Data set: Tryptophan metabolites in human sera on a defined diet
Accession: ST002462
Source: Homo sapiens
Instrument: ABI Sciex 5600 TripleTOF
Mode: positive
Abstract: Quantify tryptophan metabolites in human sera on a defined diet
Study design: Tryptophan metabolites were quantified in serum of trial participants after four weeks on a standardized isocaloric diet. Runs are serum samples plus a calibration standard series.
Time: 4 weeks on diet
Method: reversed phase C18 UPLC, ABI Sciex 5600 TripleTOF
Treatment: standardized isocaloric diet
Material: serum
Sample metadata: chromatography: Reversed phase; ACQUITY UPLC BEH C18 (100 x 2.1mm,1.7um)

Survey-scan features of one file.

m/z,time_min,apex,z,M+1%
449.346,13.88,1.4e2,-,-
339.217,13.88,1.2e2,-,-
353.308,13.88,1.2e2,-,-
241.277,13.88,9.6e1,-,-
395.298,13.92,7.0e2,-,-
373.282,13.92,6.1e2,-,-
411.818,13.92,5.0e2,-,-
412.826,13.92,3.8e2,-,-
471.351,13.92,3.8e2,-,-
284.290,13.92,3.7e2,-,-
349.326,13.92,3.6e2,2,39
383.411,13.92,3.3e2,-,-
351.327,13.92,2.9e2,-,-
456.670,13.92,2.5e2,-,-
486.361,13.92,2.3e2,-,-
309.242,13.92,2.2e2,-,-
392.819,13.92,2.1e2,-,-
310.270,13.92,1.8e2,-,-
169.138,13.92,1.7e2,-,-
362.288,13.92,1.6e2,-,-
385.800,13.92,1.6e2,-,-
307.259,13.92,1.5e2,-,-
341.348,13.92,1.3e2,-,-
404.330,13.92,1.3e2,-,-
256.255,13.92,1.1e2,-,-
301.250,13.92,1.0e2,-,-
282.309,13.95,8.4e2,-,-
293.242,13.95,7.5e2,-,-
357.268,13.95,5.7e2,-,-
335.256,13.95,4.0e2,-,-
313.309,13.95,3.4e2,-,-
498.914,13.95,3.2e2,-,-
481.373,13.95,2.7e2,-,-
261.248,13.95,2.6e2,-,-
431.435,13.95,2.4e2,-,-
204.157,13.95,2.3e2,-,-
251.226,13.95,2.2e2,-,-
398.385,13.95,1.9e2,-,-
415.322,13.95,1.8e2,-,-
467.361,13.95,1.8e2,-,-
400.318,13.95,1.2e2,-,-
424.823,13.95,1.2e2,-,-
349.275,13.95,9.6e1,-,-
164.159,13.95,8.8e1,-,-
385.339,13.99,8.3e2,-,-
353.221,13.99,5.1e2,-,-
371.230,13.99,4.2e2,-,-
479.880,13.99,4.2e2,-,-
426.338,13.99,3.2e2,-,-
476.901,13.99,2.7e2,-,-
236.193,13.99,2.1e2,-,-
367.339,13.99,1.8e2,-,-
387.302,13.99,1.0e2,-,-
51.013,13.99,6.9e1,-,-
92.043,13.99,6.5e1,-,-
103.964,13.99,6.1e1,-,-
235.193,14.03,8.6e2,-,-
465.876,14.03,5.8e2,2,73
479.318,14.03,5.2e2,-,-
446.368,14.03,3.8e2,-,-
455.385,14.03,2.1e2,-,-
411.314,14.03,1.9e2,-,-
421.382,14.03,1.8e2,-,-
463.398,14.03,1.4e2,-,-
203.185,14.03,1.4e2,-,-
355.326,14.03,1.0e2,-,-
457.362,14.07,6.5e2,2,44
469.366,14.07,6.4e2,1,38
257.201,14.07,6.3e2,-,-
446.839,14.07,5.9e2,-,-
447.332,14.07,4.7e2,-,-
226.239,14.07,3.4e2,-,-
253.243,14.07,2.7e2,-,-
383.336,14.07,1.7e2,-,-
351.278,14.07,1.4e2,-,-
443.858,14.11,3.8e2,-,-
181.176,14.11,2.0e2,-,-
483.379,14.11,1.8e2,-,-
417.386,14.11,1.4e2,-,-
336.263,14.11,9.9e1,-,-
276.663,14.15,5.4e2,-,-
459.349,14.15,3.6e2,-,-
459.303,14.18,3.3e2,-,-
424.322,14.22,8.8e2,-,-
313.270,14.22,5.9e2,-,-
269.236,14.22,3.8e2,-,-
421.842,14.22,3.5e2,2,64
413.829,14.22,1.6e2,-,-
240.219,14.22,6.4e1,-,-
318.276,14.26,9.1e2,-,-
447.434,14.26,5.1e2,-,-
467.419,14.26,2.9e2,-,-
381.303,14.26,2.2e2,-,-
449.410,14.26,2.0e2,-,-
358.305,14.26,1.9e2,-,-
451.318,14.26,1.9e2,-,-
399.299,14.30,6.4e2,-,-
214.202,14.30,6.4e2,-,-
411.815,14.30,5.4e2,-,-
402.811,14.30,4.0e2,-,-
422.813,14.30,3.2e2,-,-
334.287,14.30,2.4e2,-,-
236.191,14.30,1.9e2,-,-
212.186,14.30,1.4e2,-,-
225.208,14.30,1.3e2,-,-
312.360,14.30,1.1e2,-,-
395.377,14.30,1.1e2,-,-
378.871,14.30,7.6e1,-,-
188.073,14.30,7.2e1,-,-
498.383,14.34,7.3e2,-,-
91.061,14.34,7.3e2,-,-
279.260,14.34,6.5e2,-,-
494.901,14.34,4.6e2,-,-
477.371,14.34,3.9e2,-,-
257.202,14.34,3.6e2,-,-
409.337,14.34,3.1e2,-,-
380.291,14.34,2.9e2,-,-
338.268,14.34,2.4e2,-,-
441.351,14.34,2.3e2,-,-
227.224,14.34,2.2e2,-,-
265.279,14.34,1.9e2,-,-
385.376,14.34,1.9e2,-,-
309.239,14.34,1.8e2,-,-
383.335,14.34,1.7e2,-,-
355.150,14.34,1.7e2,-,-
364.351,14.34,1.6e2,-,-
184.187,14.34,1.6e2,-,-
361.281,14.34,1.1e2,-,-
193.142,14.34,8.3e1,-,-
115.121,14.34,8.2e1,-,-
315.251,14.38,8.6e2,-,-
485.368,14.38,6.0e2,-,-
481.366,14.38,5.7e2,-,-
486.385,14.38,5.5e2,2,65
483.906,14.38,2.5e2,-,-
371.230,14.41,8.9e2,-,-
255.236,14.41,5.2e2,-,-
273.250,14.41,4.8e2,-,-
462.353,14.41,2.8e2,-,-
269.276,14.41,1.1e2,-,-
245.251,14.45,5.1e2,-,-
415.200,14.45,4.8e2,-,-
340.338,14.45,2.2e2,-,-
273.196,14.45,1.2e2,-,-
432.328,14.45,1.1e2,-,-
473.347,14.49,9.0e2,-,-
499.386,14.49,8.3e2,-,-
447.400,14.49,7.2e2,-,-
472.883,14.49,6.3e2,2,47
184.091,14.49,4.8e2,-,-
223.192,14.49,4.4e2,1,20
391.378,14.49,4.1e2,-,-
172.150,14.49,4.0e2,-,-
451.364,14.49,3.4e2,-,-
423.315,14.49,2.7e2,-,-
469.382,14.49,2.4e2,-,-
194.134,14.49,2.3e2,-,-
291.261,14.49,2.1e2,-,-
229.168,14.49,2.1e2,-,-
481.021,14.49,1.9e2,-,-
371.403,14.49,1.8e2,-,-
220.134,14.49,1.5e2,-,-
361.312,14.49,1.5e2,-,-
383.863,14.49,1.4e2,-,-
336.818,14.49,1.3e2,-,-
493.716,14.49,1.1e2,-,-
171.116,14.49,1.1e2,-,-
153.106,14.49,1.0e2,-,-
342.316,14.53,8.4e2,2,53
453.345,14.53,7.4e2,2,46
252.259,14.53,7.0e2,-,-
279.188,14.53,6.4e2,1,17
124.097,14.53,4.2e2,-,-
442.353,14.53,3.5e2,-,-
450.868,14.53,3.5e2,-,-
155.121,14.53,2.9e2,-,-
291.298,14.53,2.8e2,-,-
305.278,14.53,2.3e2,-,-
235.230,14.53,1.8e2,-,-
335.306,14.53,1.6e2,-,-
479.037,14.53,1.6e2,-,-
383.358,14.53,1.5e2,-,-
104.115,14.53,1.4e2,-,-
142.135,14.53,1.1e2,-,-
217.210,14.53,1.1e2,-,-
69.998,14.53,8.0e1,-,-
443.236,14.57,6.3e2,-,-
370.351,14.57,3.7e2,-,-
369.236,14.57,3.7e2,-,-
423.818,14.57,3.3e2,-,-
287.264,14.57,3.0e2,-,-
412.821,14.57,2.6e2,-,-
378.363,14.57,2.5e2,-,-
279.123,14.57,2.2e2,-,-
341.130,14.57,2.0e2,-,-
92.043,14.57,8.2e1,-,-
471.434,14.61,4.6e2,-,-
297.274,14.61,3.3e2,-,-
239.262,14.61,2.3e2,-,-
319.259,14.61,2.3e2,-,-
